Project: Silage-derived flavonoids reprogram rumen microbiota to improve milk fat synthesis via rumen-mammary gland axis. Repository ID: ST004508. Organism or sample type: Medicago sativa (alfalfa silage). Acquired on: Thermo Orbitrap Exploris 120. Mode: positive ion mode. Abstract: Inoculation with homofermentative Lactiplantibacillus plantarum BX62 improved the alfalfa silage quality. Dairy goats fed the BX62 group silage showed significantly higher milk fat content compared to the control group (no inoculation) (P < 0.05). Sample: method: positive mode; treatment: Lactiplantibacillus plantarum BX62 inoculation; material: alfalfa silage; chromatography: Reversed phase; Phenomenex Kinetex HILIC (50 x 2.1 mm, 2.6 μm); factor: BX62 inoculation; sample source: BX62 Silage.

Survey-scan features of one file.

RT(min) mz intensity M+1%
5.00 473.360 7.4e6 33
5.00 1029.525 7.3e6 63
5.00 366.373 4.6e6 24
5.00 377.326 3.1e6 -
5.00 562.430 2.7e6 -
5.00 399.308 2.3e6 -
5.00 394.352 2.3e6 -
5.00 253.216 2.3e6 -
5.00 567.388 2.2e6 44
5.00 653.569 2.2e6 -
5.00 489.356 2.2e6 -
5.00 227.200 1.9e6 -
5.00 507.404 1.9e6 -
5.00 213.185 1.9e6 -
5.00 422.384 1.6e6 -
5.00 639.283 1.6e6 -
5.00 461.362 1.4e6 -
5.00 400.342 1.4e6 -
5.00 199.169 1.3e6 -
5.01 502.378 3.3e6 49
5.01 604.445 2.9e6 67
5.01 553.412 2.7e6 109
5.01 337.273 2.5e6 -
5.01 268.263 1.5e6 -
5.01 442.295 1.4e6 -
5.01 846.616 1.3e6 -
5.02 1020.776 2.7e6 70
5.02 628.500 2.6e6 -
5.02 578.251 2.5e6 -
5.02 631.232 1.5e6 -
5.03 148.321 2.0e6 -
5.03 921.614 1.6e6 -
5.03 877.584 3.7e6 56
5.03 148.444 2.5e6 -
5.03 802.587 2.2e6 53
5.03 1025.730 2.1e6 66
5.03 916.653 1.9e6 38
5.03 807.546 1.9e6 -
5.03 589.426 1.8e6 -
5.03 584.474 1.6e6 -
5.04 579.255 1.7e6 -
5.04 545.403 1.3e6 -
5.04 501.377 1.3e6 -
5.05 872.629 4.9e6 50
5.05 758.561 4.5e6 41
5.05 763.519 3.1e6 -
5.05 856.638 2.0e6 71
5.05 833.557 7.0e6 46
5.05 623.284 6.0e6 48
5.05 612.291 2.2e6 -
5.05 540.444 1.9e6 -
5.05 567.460 1.9e6 -
5.05 313.273 1.3e6 -
5.06 719.490 4.1e6 47
5.06 383.294 2.9e6 25
5.06 811.581 2.0e6 -
5.06 455.373 1.8e6 -
5.06 418.331 1.2e6 -
5.07 789.533 1.0e7 44
5.07 714.536 8.0e6 40
5.07 665.333 7.6e6 34
5.07 812.613 3.5e6 49
5.07 767.548 2.8e6 -
5.07 633.467 2.1e6 59
5.07 414.357 2.0e6 40
5.07 593.444 2.0e6 -
5.07 496.419 1.5e6 -
5.07 805.510 1.5e6 -
5.07 437.361 1.3e6 -
5.07 684.501 1.3e6 67
5.07 453.395 1.3e6 -
5.07 531.402 3.4e6 40
5.07 582.431 2.3e6 87
5.07 653.483 2.2e6 27
5.07 548.897 2.1e6 66
5.07 524.430 1.7e6 -
5.07 399.289 1.7e6 -
5.07 339.289 1.4e6 -
5.07 433.368 1.3e6 -
5.08 675.463 5.8e6 42
5.08 768.586 5.8e6 46
5.08 335.294 3.9e6 26
5.08 340.357 3.3e6 -
5.08 639.283 3.2e6 30
5.08 540.385 2.4e6 64
5.08 766.569 2.3e6 -
5.08 1096.792 2.0e6 61
5.08 573.453 1.7e6 49
5.08 526.888 1.6e6 -
5.08 82.284 1.4e6 -
5.09 347.294 8.1e6 27
5.09 359.294 7.0e6 30
5.09 761.479 1.9e6 45
5.09 713.526 1.3e6 91
5.10 307.263 8.6e6 25
5.10 349.273 7.9e6 16
5.10 723.523 6.5e6 36
5.10 493.389 4.5e6 32
5.10 363.289 3.9e6 25
5.10 375.289 3.9e6 25
5.10 1052.766 3.5e6 56
5.10 551.264 3.4e6 32
5.10 518.373 3.1e6 54
5.10 132.102 2.7e6 -
5.10 662.488 2.0e6 100
5.10 491.411 1.8e6 -
5.10 409.347 1.7e6 -
5.10 283.262 1.5e6 -
5.10 478.293 1.3e6 -
5.10 569.422 1.2e6 48
5.10 631.438 8.0e6 37
5.10 1008.741 5.0e6 64
5.10 609.454 4.0e6 29
5.10 475.378 3.9e6 41
5.10 560.419 3.4e6 67
5.10 722.539 3.2e6 -
5.10 342.300 3.0e6 30
5.10 496.362 2.6e6 72
5.10 1013.693 2.2e6 50
5.10 77.392 1.8e6 -
5.10 445.368 1.8e6 38
5.10 354.337 1.7e6 -
5.10 504.874 1.5e6 -
5.10 655.515 1.4e6 -
5.10 371.294 1.4e6 -
5.10 764.560 1.3e6 78
5.11 577.282 2.9e6 -
5.11 275.200 2.1e6 -
5.11 314.305 1.8e6 -
5.11 295.262 1.6e6 -
5.11 596.563 1.5e6 -
5.11 351.289 1.4e6 -
5.12 297.290 4.8e6 -
5.12 717.456 3.4e6 -
5.12 377.305 3.3e6 -
5.12 474.348 2.2e6 66
5.12 491.373 1.9e6 -
5.12 316.321 1.7e6 -
5.12 947.687 1.5e6 -
5.12 582.458 8.5e6 41
5.12 964.714 7.8e6 49
5.12 610.484 4.9e6 47
5.12 565.431 4.3e6 31
5.12 581.514 4.0e6 50
5.12 277.216 3.3e6 -
5.12 969.669 3.1e6 47
5.12 678.516 2.7e6 -
5.12 582.488 2.6e6 47
5.12 72.501 2.1e6 -
5.12 589.444 2.0e6 39
5.12 691.509 2.0e6 96
5.12 582.547 1.6e6 -
5.12 509.384 1.5e6 -
5.12 691.347 1.4e6 -
5.13 569.476 5.8e6 43
5.13 372.310 2.5e6 -
5.13 640.473 2.2e6 67
5.13 341.304 2.1e6 -
5.13 73.051 1.8e6 -
5.13 673.428 7.4e6 38
5.13 585.428 6.7e6 44
5.13 925.642 5.1e6 57
5.13 608.243 3.7e6 -
5.13 70.812 1.8e6 -
5.13 903.661 1.8e6 -
5.13 948.719 1.5e6 56
5.13 718.457 1.5e6 -
5.13 70.570 1.3e6 -
5.14 698.417 4.4e6 52
5.14 549.250 2.9e6 38
5.14 248.245 2.1e6 -
5.14 941.617 2.0e6 -
5.14 521.404 2.0e6 49
5.14 74.096 1.6e6 -
5.14 99.803 1.3e6 -
5.15 543.386 9.3e6 33
5.15 378.300 9.3e6 25
5.15 629.402 6.2e6 36
5.15 538.430 5.3e6 46
5.15 684.591 2.2e6 56
5.15 606.283 2.1e6 -
5.15 565.243 1.7e6 51
5.15 70.570 1.6e6 -
5.15 881.615 6.5e6 50
5.15 566.462 3.3e6 59
5.15 859.635 2.3e6 -
5.15 88.112 2.2e6 -
5.15 729.364 1.4e6 -
5.15 634.487 1.4e6 -
5.16 425.341 3.8e6 32
5.16 102.128 2.8e6 -
5.16 385.309 2.4e6 35
5.16 420.347 2.3e6 -
5.16 904.697 2.2e6 50
5.16 226.216 2.1e6 -
5.16 853.563 2.1e6 -
5.16 897.591 1.9e6 -
5.16 587.504 1.4e6 54
5.17 583.414 9.5e6 -
5.17 837.590 9.2e6 50
5.17 584.422 7.3e6 -
5.17 499.360 5.6e6 22
5.17 567.420 4.1e6 -
5.17 653.182 3.7e6 -
5.17 585.377 3.0e6 -
5.17 144.102 3.0e6 -
5.17 860.668 2.9e6 54
5.17 212.201 2.4e6 -
5.17 582.409 2.4e6 -
5.17 522.436 2.0e6 -
5.17 489.394 1.9e6 -
5.17 240.232 1.7e6 -
5.17 535.429 1.6e6 -
5.17 198.185 1.5e6 -
5.17 565.405 1.5e6 -
5.17 347.258 1.4e6 -
5.17 968.766 1.3e6 69
5.17 610.576 7.6e6 40
5.17 601.422 6.5e6 34
5.17 228.196 4.1e6 -
5.17 815.608 3.7e6 -
5.17 903.490 3.4e6 64
5.17 605.514 2.7e6 -
5.17 677.334 2.7e6 40
5.17 599.409 2.4e6 -
5.17 689.333 2.3e6 43
5.17 448.342 1.8e6 -
5.17 593.514 1.5e6 57
5.17 550.415 1.5e6 -
5.17 487.377 1.4e6 -
5.17 494.406 1.4e6 -
5.18 116.070 8.3e6 10
5.18 539.265 3.2e6 39
5.18 568.422 2.9e6 -
5.18 673.587 2.9e6 48
5.18 575.467 1.9e6 45
5.18 281.247 1.4e6 -
5.18 533.254 8.0e6 -
5.18 429.372 7.3e6 33
5.18 771.582 6.2e6 40
5.18 349.310 4.9e6 22
5.18 693.364 3.6e6 58
5.18 503.394 3.4e6 39
5.18 456.440 2.8e6 41
5.18 562.519 2.3e6 -
5.18 128.143 2.1e6 -
5.18 274.274 1.9e6 -
5.18 809.538 1.8e6 73
5.18 455.334 1.8e6 -
5.18 384.347 1.4e6 -
5.18 437.374 1.4e6 -
5.18 365.305 1.3e6 -
5.18 609.542 1.3e6 -
5.19 793.564 9.6e6 45
5.19 749.391 9.0e6 50
5.19 520.421 7.4e6 28
5.19 495.404 5.1e6 34
5.19 361.310 4.7e6 27
5.19 785.427 3.1e6 49
5.19 619.290 2.7e6 -
5.19 477.394 1.9e6 -
5.19 337.310 1.6e6 -
5.19 558.487 1.5e6 -
5.20 534.261 8.2e6 -
5.20 816.643 4.5e6 60
5.20 727.555 4.5e6 -
5.20 536.203 2.9e6 -
5.20 552.434 2.8e6 -
5.20 520.245 2.3e6 35
5.20 765.509 1.7e6 63
5.20 1141.552 1.6e6 -
5.20 133.819 1.5e6 -
5.20 133.943 1.4e6 -
5.20 802.426 1.3e6 -
5.20 772.617 7.1e6 38
5.20 309.278 4.6e6 28
5.20 481.349 1.9e6 -
5.21 504.426 1.7e6 48
5.21 311.237 1.7e6 -
5.21 770.597 1.5e6 -
5.22 620.300 4.8e6 -
5.22 721.488 1.5e6 61
5.22 874.646 1.4e6 55
5.22 643.287 1.4e6 -
5.23 705.511 1.0e7 39
5.23 728.590 5.9e6 50
5.23 726.568 1.9e6 -
5.23 801.421 1.8e6 -
5.23 683.529 4.9e6 28
5.23 830.621 2.2e6 52
5.24 661.485 9.5e6 37
5.24 270.279 7.1e6 17
5.24 684.563 6.3e6 34
5.24 415.341 1.8e6 -
5.24 783.409 1.6e6 61
5.24 460.399 1.4e6 -
5.24 607.327 1.3e6 -
5.25 639.503 7.6e6 35
5.25 296.237 2.0e6 -
5.25 411.326 2.8e6 27
5.25 713.331 1.8e6 50
5.25 566.410 1.7e6 -
5.25 494.399 1.5e6 -
5.25 532.421 1.4e6 -
5.25 501.395 1.4e6 31
5.25 791.548 1.4e6 -
5.26 863.494 6.7e6 61
5.26 640.535 6.6e6 36
5.26 334.310 4.9e6 23
5.26 732.561 4.4e6 49
5.26 586.520 4.1e6 37
5.26 786.594 3.7e6 47
5.26 102.091 3.0e6 -
5.26 316.284 2.7e6 -
5.26 342.300 1.9e6 -
5.26 591.461 1.6e6 47
5.26 691.349 1.4e6 38
5.27 617.459 8.9e6 35
5.27 595.476 8.7e6 33
5.27 296.295 3.7e6 22
5.27 325.310 3.4e6 26
5.27 638.518 1.7e6 -
5.27 349.274 9.8e6 24
5.27 742.568 5.6e6 47
5.27 775.407 2.7e6 61
5.27 747.409 2.3e6 51
5.27 747.522 1.9e6 58
5.27 725.540 1.8e6 -
5.28 363.326 5.1e6 28
5.28 463.378 1.3e6 -
5.29 573.432 8.8e6 32
5.29 596.510 6.4e6 -
5.29 351.326 5.6e6 30
5.29 380.316 5.6e6 31
5.29 745.396 3.5e6 50
5.29 533.414 2.5e6 42
5.29 557.456 2.2e6 39
5.29 387.326 2.1e6 31
5.29 281.247 1.7e6 23
5.29 483.404 1.3e6 30
5.29 698.541 8.9e6 41
5.29 703.496 3.1e6 34
5.29 681.515 2.9e6 33
5.29 70.592 2.3e6 -
5.29 443.295 1.9e6 38
5.29 726.574 1.9e6 51
5.29 537.411 1.6e6 46
5.29 363.289 1.4e6 -
5.31 552.482 9.3e6 31
5.31 507.425 9.3e6 28
5.31 529.408 9.0e6 31
5.31 550.416 5.8e6 -
5.31 659.470 4.9e6 39
5.31 637.488 3.5e6 31
5.31 682.548 3.2e6 31
5.32 487.377 2.1e6 31
5.32 1036.772 1.4e6 51
5.33 77.483 3.3e6 -
5.33 992.745 1.9e6 54
5.33 761.428 1.5e6 -
5.33 77.594 1.5e6 -
5.33 785.427 2.5e6 59
5.33 88.076 2.1e6 -
5.34 463.399 8.8e6 30
5.34 709.338 8.2e6 51
5.34 328.321 7.9e6 19
5.34 615.443 6.3e6 38
5.34 638.520 4.7e6 46
5.34 801.422 4.0e6 56
5.34 413.341 4.0e6 29
5.34 426.269 3.1e6 -
5.34 721.396 1.3e6 65
5.34 585.429 5.0e6 35
5.34 512.504 5.0e6 -
5.34 331.081 4.4e6 23
5.34 609.488 3.8e6 -
5.34 919.557 2.8e6 52
5.34 607.256 2.8e6 38
5.34 948.719 2.7e6 58
5.34 682.221 2.5e6 40
5.34 354.300 2.4e6 -
5.34 863.495 2.3e6 50
5.34 365.268 2.2e6 -
5.34 609.271 2.1e6 37
5.34 503.410 2.1e6 33
5.34 447.384 2.1e6 -
5.34 887.495 2.1e6 56
5.34 885.480 2.1e6 64
5.34 521.420 2.1e6 45
5.34 730.537 2.0e6 43
5.34 549.408 1.9e6 -
5.34 556.494 1.9e6 -
5.34 580.473 1.9e6 45
5.34 554.516 1.8e6 -
5.34 797.427 1.8e6 53
5.34 301.070 1.8e6 -
5.34 382.295 1.8e6 -
5.34 379.321 1.7e6 -
5.34 763.405 1.7e6 55
5.34 449.362 1.6e6 -
